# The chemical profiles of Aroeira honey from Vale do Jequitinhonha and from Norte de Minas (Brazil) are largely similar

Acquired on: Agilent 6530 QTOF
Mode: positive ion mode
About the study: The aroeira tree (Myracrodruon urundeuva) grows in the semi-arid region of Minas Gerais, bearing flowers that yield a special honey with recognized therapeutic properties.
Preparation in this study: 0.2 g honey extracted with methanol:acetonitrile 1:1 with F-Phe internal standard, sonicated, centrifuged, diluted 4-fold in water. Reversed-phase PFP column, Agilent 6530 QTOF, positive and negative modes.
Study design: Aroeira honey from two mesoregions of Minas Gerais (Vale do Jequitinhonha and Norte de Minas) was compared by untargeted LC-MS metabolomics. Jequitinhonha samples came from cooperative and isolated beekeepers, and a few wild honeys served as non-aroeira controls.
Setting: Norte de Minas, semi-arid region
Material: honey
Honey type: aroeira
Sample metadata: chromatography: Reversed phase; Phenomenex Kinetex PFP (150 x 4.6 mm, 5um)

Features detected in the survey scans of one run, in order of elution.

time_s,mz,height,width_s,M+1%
703,406.211,3.0e3,5,-
703,445.791,2.8e3,38,-
703,455.179,2.2e3,18,35
703,432.179,2.1e3,6,40
703,237.100,1.2e3,3,-
703,283.092,1.1e3,3,-
703,116.969,1.1e3,31,-
703,323.084,1.4e3,4,-
703,255.115,1.2e3,8,-
703,167.030,1.1e3,5,-
704,410.145,3.7e3,5,42
704,334.140,2.2e3,5,-
704,118.911,1.9e3,21,-
704,133.043,1.3e3,5,-
704,289.120,1.2e3,9,-
704,325.263,1.2e3,6,-
704,255.158,1.1e3,3,-
704,150.020,4.2e3,14,-
704,130.059,3.3e3,5,-
704,126.962,1.6e3,29,-
704,411.154,1.5e3,7,-
704,217.091,1.4e3,4,-
705,243.149,2.2e3,5,-
705,142.116,1.8e3,9,-
705,331.168,1.7e3,6,-
705,342.119,1.4e3,4,-
705,325.119,1.3e3,4,-
705,292.193,1.2e3,11,-
705,255.112,1.2e3,10,-
705,383.118,1.1e3,3,-
705,149.053,2.3e3,8,-
705,161.053,2.0e3,28,-
705,353.297,1.6e3,34,-
705,245.074,1.5e3,4,-
705,193.066,1.3e3,4,-
705,307.105,1.3e3,11,-
706,123.111,1.7e3,17,-
706,279.114,1.2e3,4,-
706,285.122,1.1e3,9,-
706,393.110,4.9e3,5,20
706,344.143,3.9e3,5,-
706,194.968,2.5e3,6,-
706,311.104,1.6e3,4,-
706,163.066,1.5e3,8,-
706,193.152,1.3e3,17,-
706,158.054,1.2e3,5,-
706,167.099,1.1e3,9,-
707,234.055,5.3e3,5,-
707,469.149,3.3e3,4,-
707,217.046,3.1e3,6,-
707,194.987,2.6e3,4,-
707,381.139,2.2e3,52,-
707,298.136,1.4e3,3,-
707,289.144,1.4e3,8,-
707,355.082,1.3e3,4,-
707,384.192,1.3e3,8,-
707,361.092,1.2e3,7,-
707,223.012,1.1e3,5,-
707,409.082,1.1e3,5,-
707,379.101,4.8e3,4,30
707,363.117,4.1e3,4,38
707,175.017,3.9e3,4,-
707,368.092,3.8e3,3,-
707,107.044,3.5e3,5,-
707,249.037,3.4e3,5,-
707,235.057,2.8e3,6,-
707,371.059,2.6e3,4,-
707,365.026,2.3e3,3,-
707,402.083,2.3e3,4,-
707,427.135,1.6e3,15,-
707,347.036,1.5e3,2,-
707,195.090,1.5e3,8,-
707,685.356,1.4e3,3,-
707,453.169,1.3e3,4,-
707,306.099,1.3e3,4,-
707,395.125,1.2e3,3,-
707,401.083,1.2e3,5,-
707,363.168,1.2e3,3,-
707,361.140,1.1e3,10,-
707,376.194,1.1e3,5,-
707,253.068,1.1e3,4,-
708,232.022,3.5e3,4,-
708,211.075,2.6e3,6,-
708,221.023,2.6e3,3,-
708,233.067,2.5e3,6,-
708,355.167,2.5e3,10,-
708,359.014,2.5e3,3,-
708,288.973,2.5e3,5,-
708,479.114,2.2e3,4,-
708,105.038,2.1e3,5,-
708,218.044,2.0e3,4,-
708,248.955,1.9e3,3,-
708,207.044,1.8e3,3,-
708,108.051,1.7e3,3,-
708,323.134,1.6e3,5,-
708,359.104,1.3e3,4,-
708,262.231,4.1e3,4,20
708,237.103,2.7e3,5,-
708,281.034,2.0e3,5,-
708,331.102,1.9e3,23,-
708,269.124,1.8e3,8,-
708,385.108,1.7e3,4,-
708,265.017,1.6e3,9,-
708,361.212,1.6e3,11,-
708,386.105,1.6e3,2,-
708,353.151,1.4e3,3,-
708,249.097,1.4e3,7,-
708,943.993,1.4e3,34,-
708,305.063,1.4e3,4,-
708,123.038,1.2e3,11,-
709,111.038,3.0e3,6,-
709,153.122,2.3e3,5,-
709,435.131,1.5e3,4,-
709,223.056,1.3e3,12,-
709,151.106,1.3e3,9,-
709,389.197,1.3e3,7,-
709,453.174,1.2e3,6,-
709,170.989,1.2e3,11,-
709,291.189,3.3e3,11,-
709,246.199,3.2e3,5,-
709,163.106,1.9e3,5,-
709,121.094,1.7e3,21,-
709,210.116,1.3e3,3,-
709,193.116,1.1e3,16,-
710,209.111,4.1e3,5,-
710,191.099,3.8e3,4,-
710,181.116,3.5e3,5,-
710,253.098,1.8e3,10,-
710,210.143,1.5e3,5,-
710,273.163,1.5e3,6,-
710,111.082,1.3e3,24,-
710,136.015,1.2e3,7,-
710,271.107,1.2e3,5,-
710,316.112,4.4e3,5,-
710,133.922,1.8e3,28,-
710,270.111,1.8e3,7,-
710,382.148,1.8e3,4,-
710,223.125,1.3e3,4,-
710,139.068,1.3e3,4,-
710,255.055,1.3e3,5,-
710,263.117,1.2e3,8,-
710,137.091,1.2e3,10,-
711,123.092,3.4e3,36,-
711,264.095,2.2e3,5,-
711,243.152,2.1e3,4,-
711,244.936,1.8e3,19,-
711,114.085,1.7e3,14,-
711,149.089,1.5e3,7,-
711,297.024,1.4e3,3,-
711,282.106,1.2e3,4,-
711,195.059,1.2e3,4,-
711,412.170,4.9e3,5,34
711,428.225,3.3e3,4,42
711,353.143,2.1e3,5,-
711,154.056,1.8e3,5,-
711,425.210,1.3e3,26,-
711,147.073,1.1e3,7,-
711,179.064,1.1e3,5,-
712,121.058,3.9e3,8,-
712,270.144,2.4e3,5,-
712,275.113,2.5e3,4,-
712,348.120,2.0e3,13,-
712,317.115,1.6e3,10,-
713,253.134,4.2e3,9,-
713,108.075,2.7e3,46,-
713,581.273,2.0e3,6,43
713,235.085,1.2e3,7,-
713,365.107,3.1e3,11,-
713,241.937,2.4e3,36,-
713,581.278,2.0e3,6,44
713,405.101,1.8e3,4,-
713,249.038,1.3e3,5,-
713,352.093,1.2e3,7,-
713,151.069,1.2e3,9,-
714,240.936,2.6e3,38,-
714,228.096,2.0e3,4,-
714,100.927,1.7e3,33,-
714,279.057,1.6e3,11,-
714,223.087,1.6e3,5,-
714,191.101,1.3e3,6,-
714,201.010,1.3e3,7,-
714,393.137,1.2e3,10,-
714,281.169,1.1e3,10,-
714,213.142,3.9e3,6,25
714,391.278,2.3e3,15,-
714,348.081,1.8e3,20,-
714,337.114,1.5e3,6,-
715,348.078,1.6e3,6,-
715,133.056,1.5e3,10,-
715,281.165,1.3e3,6,-
715,293.123,3.7e3,5,-
715,441.168,1.9e3,5,-
715,201.117,1.8e3,35,-
715,251.116,1.7e3,5,-
715,337.110,1.6e3,8,-
715,337.154,1.3e3,5,-
715,255.117,1.2e3,4,-
715,133.044,1.1e3,13,-
715,421.201,1.1e3,6,-
715,261.040,1.1e3,3,-
